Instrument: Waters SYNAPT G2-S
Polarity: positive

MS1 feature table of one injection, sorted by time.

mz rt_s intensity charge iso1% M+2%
166.049 91 1.0e4 - - -
160.096 91 9.3e3 1 11 -
168.062 91 8.3e3 - - -
184.059 91 7.0e3 - - -
186.055 91 4.8e3 - - -
343.060 94 4.9e4 1 14 -
276.142 94 4.0e4 1 12 -
341.044 94 2.9e4 1 11 -
257.111 94 2.5e4 - - -
239.098 94 1.4e4 - - -
203.080 94 1.3e4 - - -
165.015 94 1.0e4 - - -
232.061 94 7.7e3 - - -
145.049 94 6.3e3 - - -
167.030 94 5.8e3 - - -
357.018 94 4.2e3 - - -
301.051 94 3.8e3 - - -
359.033 94 3.8e3 - - -
167.055 99 5.2e4 - - -
260.147 99 2.7e4 - - -
407.112 99 1.4e4 - - -
218.137 99 1.4e4 - - -
183.050 99 1.2e4 - - -
124.050 99 6.9e3 - - -
227.124 99 3.6e3 - - -
286.126 102 9.5e5 - - -
125.023 102 1.8e5 1 6 -
180.087 102 8.8e4 - - -
205.048 102 4.9e4 - - -
262.163 102 4.5e4 - - -
148.038 102 1.4e4 - - -
180.979 102 1.1e4 - - -
244.060 102 3.6e3 - - -
367.146 107 5.9e4 - - -
139.002 107 4.6e4 - - -
231.082 107 1.2e4 - - -
150.054 107 1.0e4 - - -
116.070 107 9.0e3 - - -
217.103 107 6.4e3 - - -
209.090 107 6.3e3 - - -
251.100 107 6.1e3 - - -
313.086 107 6.1e3 - - -
165.065 107 5.9e3 - - -
230.137 107 5.4e3 - - -
152.055 107 5.0e3 - - -
230.046 107 4.5e3 - - -
174.090 107 4.3e3 - - -
120.080 111 5.9e5 1 7 -
290.157 111 1.1e5 1 13 -
166.085 111 6.9e4 - - -
103.054 111 6.3e4 - - -
302.157 111 5.2e4 - - -
256.116 111 2.2e4 - - -
181.071 111 2.2e4 - - -
333.112 111 2.1e4 - - -
327.065 111 1.5e4 - - -
221.090 111 1.4e4 - - -
184.095 111 1.3e4 - - -
274.162 111 1.2e4 - - -
192.064 111 8.8e3 - - -
269.148 111 8.4e3 - - -
149.059 111 7.7e3 - - -
131.049 111 6.6e3 - - -
129.054 111 6.5e3 - - -
366.173 111 6.2e3 - - -
174.053 111 5.5e3 - - -
316.093 111 4.3e3 - - -
325.050 111 4.1e3 - - -
353.081 111 3.4e3 - - -
340.099 111 3.2e3 - - -
270.107 116 2.5e5 - - -
132.044 116 1.0e5 1 9 -
171.062 116 3.5e4 - - -
367.060 116 2.0e4 - - -
122.023 116 1.9e4 - - -
223.094 116 1.7e4 - - -
240.121 116 1.6e4 - - -
104.049 116 1.0e4 - - -
213.122 116 8.5e3 - - -
194.116 116 6.9e3 - - -
254.100 116 6.9e3 - - -
401.137 116 6.4e3 - - -
381.075 116 5.7e3 - - -
140.033 116 5.3e3 - - -
247.127 119 2.1e5 - - -
201.122 119 9.7e4 - - -
121.028 119 6.4e4 - - -
275.108 119 5.3e4 - - -
314.157 119 4.0e4 - - -
172.036 119 2.5e4 - - -
255.132 119 1.8e4 - - -
286.137 119 1.5e4 - - -
229.116 119 1.4e4 - - -
195.111 119 1.2e4 - - -
196.059 119 9.7e3 - - -
245.097 119 7.9e3 - - -
172.096 119 7.7e3 - - -
344.204 119 7.7e3 - - -
157.082 119 7.4e3 - - -
209.127 119 7.3e3 - - -
178.049 119 7.3e3 - - -
238.105 119 6.5e3 - - -
269.109 119 6.2e3 - - -
110.070 119 5.8e3 - - -
156.076 119 5.5e3 - - -
139.038 119 5.3e3 - - -
136.038 119 5.0e3 - - -
208.095 119 4.9e3 - - -
183.112 119 4.8e3 - - -
227.088 119 4.6e3 - - -
255.082 119 4.4e3 - - -
211.106 119 4.3e3 - - -
128.069 119 4.2e3 - - -
243.081 119 3.9e3 - - -
267.131 119 3.9e3 - - -
169.048 119 3.8e3 - - -
111.043 119 3.5e3 - - -
154.085 119 3.4e3 - - -
145.062 119 3.3e3 - - -
188.069 123 4.3e5 - - -
146.059 123 1.9e5 - - -
151.038 123 1.5e5 - - -
211.056 123 1.2e5 - - -
144.080 123 6.6e4 - - -
385.143 123 5.9e4 1 15 -
118.064 123 5.8e4 - - -
162.054 123 5.1e4 - - -
205.095 123 4.1e4 - - -
281.147 123 2.8e4 - - -
170.059 123 2.5e4 - - -
143.072 123 1.6e4 - - -
399.122 123 1.6e4 1 44 -
123.043 123 1.5e4 - - -
309.139 123 1.4e4 - - -
132.080 123 1.1e4 - - -
115.053 123 9.9e3 - - -
117.056 123 8.1e3 - - -
300.178 123 7.4e3 - - -
253.114 123 7.3e3 - - -
160.075 123 5.4e3 - - -
282.115 123 4.8e3 - - -
164.069 123 4.7e3 - - -
222.095 123 4.0e3 - - -
317.117 128 9.6e4 - - -
193.048 128 7.5e4 - - -
153.053 128 6.3e4 - - -
125.059 128 3.0e4 - - -
177.053 128 2.5e4 - - -
195.063 128 1.4e4 - - -
263.137 128 1.4e4 - - -
210.111 128 1.2e4 - - -
197.127 128 1.2e4 - - -
439.153 128 8.8e3 - - -
252.084 128 6.8e3 - - -
387.158 128 6.5e3 - - -
403.154 128 6.2e3 - - -
151.074 128 5.5e3 - - -
327.138 128 5.4e3 - - -
425.137 128 5.2e3 - - -
441.168 128 4.3e3 - - -
325.123 128 4.2e3 - - -
119.048 128 3.4e3 - - -
215.087 128 3.3e3 - - -
443.184 132 1.5e4 - - -
192.064 132 1.0e4 - - -
272.090 132 8.9e3 - - -
241.103 132 8.0e3 - - -
427.153 132 5.0e3 - - -
249.111 132 4.3e3 - - -
395.091 136 7.6e4 - - -
134.059 136 4.6e4 - - -
175.147 136 2.6e4 - - -
219.061 136 2.6e4 - - -
137.059 136 2.4e4 - - -
175.085 136 2.0e4 - - -
133.100 136 1.6e4 - - -
179.069 136 1.6e4 - - -
119.085 136 8.2e3 - - -
151.111 136 4.6e3 - - -
167.069 136 4.5e3 - - -
161.095 136 3.9e3 - - -
105.069 136 3.9e3 - - -
314.193 136 3.7e3 - - -
147.043 136 3.6e3 - - -
205.121 136 3.5e3 - - -
130.049 140 1.5e6 - - -
287.098 140 1.5e6 - - -
265.116 140 9.6e5 - - -
255.115 140 2.8e5 - - -
136.075 140 2.1e5 - - -
129.065 140 2.0e5 - - -
247.106 140 1.6e5 - - -
147.076 140 1.0e5 - - -
102.054 140 2.3e4 - - -
207.063 140 2.3e4 - - -
330.188 140 1.4e4 - - -
284.091 140 6.7e3 - - -
214.085 140 6.3e3 - - -
118.064 145 3.2e5 1 7 -
105.033 145 9.9e4 - - -
123.043 145 2.2e4 - - -
340.172 145 2.2e4 1 18 -
243.132 145 1.5e4 - - -
397.106 145 1.2e4 - - -
152.070 145 8.0e3 - - -
467.183 145 7.6e3 - - -
180.064 145 7.6e3 - - -
429.203 145 7.1e3 - - -
359.128 145 3.4e3 - - -
130.065 148 1.2e5 - - -
158.059 148 2.4e4 - - -
177.053 148 2.2e4 - - -
342.187 148 1.5e4 1 21 -
326.193 148 1.3e4 - - -
425.174 148 9.7e3 1 26 -
281.097 148 9.5e3 - - -
165.090 148 7.3e3 - - -
229.103 148 6.7e3 - - -
309.128 148 6.5e3 - - -
179.105 148 5.9e3 - - -
221.077 148 5.4e3 - - -
381.111 148 5.3e3 - - -
183.100 148 5.0e3 - - -
309.080 148 4.9e3 - - -
180.101 148 4.6e3 - - -
283.113 152 1.5e5 - - -
204.061 152 7.8e4 - - -
107.048 152 2.2e4 - - -
237.072 152 1.1e4 - - -
423.158 152 9.2e3 - - -
427.189 152 8.4e3 - - -
350.083 152 8.4e3 - - -
318.224 152 7.7e3 - - -
316.208 152 6.6e3 - - -
469.199 152 5.1e3 - - -
354.187 152 3.3e3 - - -
146.059 157 6.5e4 - - -
302.193 157 6.0e4 1 16 -
225.108 157 3.7e4 - - -
239.087 157 3.2e4 - - -
235.129 157 1.9e4 - - -
367.133 157 1.6e4 - - -
135.116 157 1.0e4 - - -
196.093 157 8.7e3 - - -
269.133 157 7.3e3 - - -
191.104 157 5.7e3 - - -
311.143 157 4.1e3 - - -
279.082 157 3.9e3 - - -
263.087 157 3.9e3 - - -
369.148 160 3.0e5 - - -
135.043 160 5.7e4 - - -
193.119 160 1.2e4 - - -
306.094 160 7.8e3 - - -
107.085 160 4.5e3 - - -
328.209 165 2.6e4 1 18 -
125.022 165 1.9e4 - - -
266.099 165 1.5e4 - - -
319.123 165 1.2e4 - - -
260.183 165 9.3e3 - - -
387.122 165 5.6e3 - - -
147.079 165 4.9e3 - - -
374.081 169 1.7e5 - - -
130.064 169 1.4e5 - - -
176.069 169 5.8e4 - - -
235.167 169 4.3e4 - - -
105.033 169 2.0e4 - - -
199.020 169 1.9e4 - - -
177.126 169 1.4e4 - - -
451.189 169 1.2e4 - - -
429.205 169 1.0e4 - - -
411.197 169 9.2e3 - - -
133.064 169 5.1e3 - - -
216.061 169 4.0e3 - - -
194.079 169 3.8e3 - - -
207.136 169 3.5e3 - - -
121.028 174 2.3e5 - - -
239.123 174 7.3e3 - - -
249.108 174 3.9e3 - - -
134.059 174 3.7e3 - - -
153.053 174 3.3e3 - - -
383.127 177 1.6e4 1 20 -
207.098 177 7.1e3 - - -
304.151 177 6.6e3 - - -
293.144 177 4.2e3 - - -
201.125 177 3.4e3 - - -
272.183 181 2.6e5 1 13 -
279.129 181 1.4e5 - - -
257.147 181 9.8e4 - - -
427.189 181 6.2e4 1 18 -
344.203 181 5.7e4 1 17 -
175.147 181 2.2e4 - - -
213.110 181 1.5e4 - - -
130.049 181 1.4e4 - - -
133.100 181 1.3e4 - - -
137.059 181 1.1e4 - - -
397.107 181 1.0e4 - - -
288.081 181 9.3e3 - - -
221.077 181 9.1e3 - - -
359.127 181 8.1e3 - - -
129.065 181 6.1e3 - - -
307.112 181 5.4e3 - - -
230.076 181 4.7e3 - - -
109.064 181 4.3e3 - - -
111.080 181 4.1e3 - - -
251.124 181 3.3e3 - - -
239.087 186 3.4e4 - - -
483.142 186 1.7e4 - - -
197.079 186 1.3e4 - - -
399.122 186 1.1e4 - - -
311.180 186 8.8e3 - - -
316.209 186 5.4e3 - - -
481.213 186 4.2e3 - - -
451.189 189 1.1e4 1 26 -
235.167 189 9.7e3 - - -
151.074 189 8.9e3 - - -
265.102 189 6.7e3 1 15 -
217.157 189 5.9e3 - - -
229.119 189 5.2e3 - - -
469.163 189 5.1e3 - - -
191.069 194 1.7e4 - - -
223.092 194 7.6e3 - - -
265.141 194 5.0e3 - - -
191.105 194 4.1e3 - - -
291.129 197 2.0e4 - - -
449.173 197 1.3e4 - - -
269.147 197 1.2e4 - - -
247.131 197 6.0e3 - - -
107.048 197 6.0e3 - - -
153.054 197 3.6e3 - - -
311.144 197 3.6e3 - - -
272.183 202 9.9e4 - - -
330.224 202 4.1e4 1 19 -
188.069 202 7.3e3 - - -
130.064 202 4.9e3 - - -
284.183 206 1.9e5 - - -
327.102 206 5.1e4 - - -
345.149 206 3.7e4 1 14 -
483.142 206 2.2e4 - - -
199.020 206 1.5e4 - - -
267.120 206 1.5e4 - - -
473.194 206 1.4e4 - - -
387.158 206 1.0e4 - - -
225.109 206 1.0e4 1 11 -
453.204 206 7.2e3 1 23 -
471.215 206 6.2e3 - - -
287.144 206 5.5e3 - - -
385.143 209 3.1e4 1 16 -
462.228 209 2.7e4 1 23 -
305.183 209 2.5e4 1 16 -
165.090 209 9.6e3 - - -
180.101 209 7.2e3 1 14 -
332.240 209 5.3e3 - - -
209.114 209 5.1e3 - - -
166.083 209 3.3e3 - - -
346.219 214 5.1e4 - - -
221.077 214 2.3e4 - - -
181.084 214 1.7e4 - - -
135.080 214 9.3e3 - - -
455.220 214 7.9e3 - - -
237.041 214 6.5e3 - - -
235.166 214 6.4e3 - - -
341.173 214 5.3e3 - - -
371.163 214 3.7e3 - - -
447.192 214 3.4e3 - - -
163.074 214 3.3e3 - - -
411.195 217 5.4e4 - - -
177.162 217 1.3e4 - - -
429.181 217 4.6e3 1 27 -
121.100 217 3.4e3 - - -
115.053 222 4.2e4 - - -
316.209 222 6.4e3 - - -
149.059 222 4.3e3 - - -
367.133 222 4.1e3 - - -
342.224 226 1.7e4 - - -
407.163 226 1.5e4 - - -
231.135 226 6.4e3 - - -
469.174 226 6.0e3 1 25 -
191.141 226 6.0e3 - - -
304.155 226 5.8e3 - - -
133.100 226 5.4e3 - - -
471.215 226 4.5e3 - - -
483.142 230 3.8e4 1 17 -
130.064 230 1.9e4 - - -
267.119 230 1.2e4 1 14 -
302.193 230 9.1e3 1 20 -
497.120 230 6.8e3 - - -
307.112 230 6.7e3 - - -
358.218 230 6.1e3 - - -
274.199 230 4.9e3 - - -
249.109 230 4.7e3 - - -
383.127 234 1.1e5 1 16 -
481.126 234 1.3e4 - - -
207.099 234 9.6e3 - - -
399.099 234 6.7e3 - - -
165.053 234 4.7e3 - - -
223.095 234 4.2e3 - - -
387.158 234 4.0e3 - - -
326.193 234 3.9e3 - - -
295.185 234 3.7e3 - - -
449.137 237 7.9e4 - - -
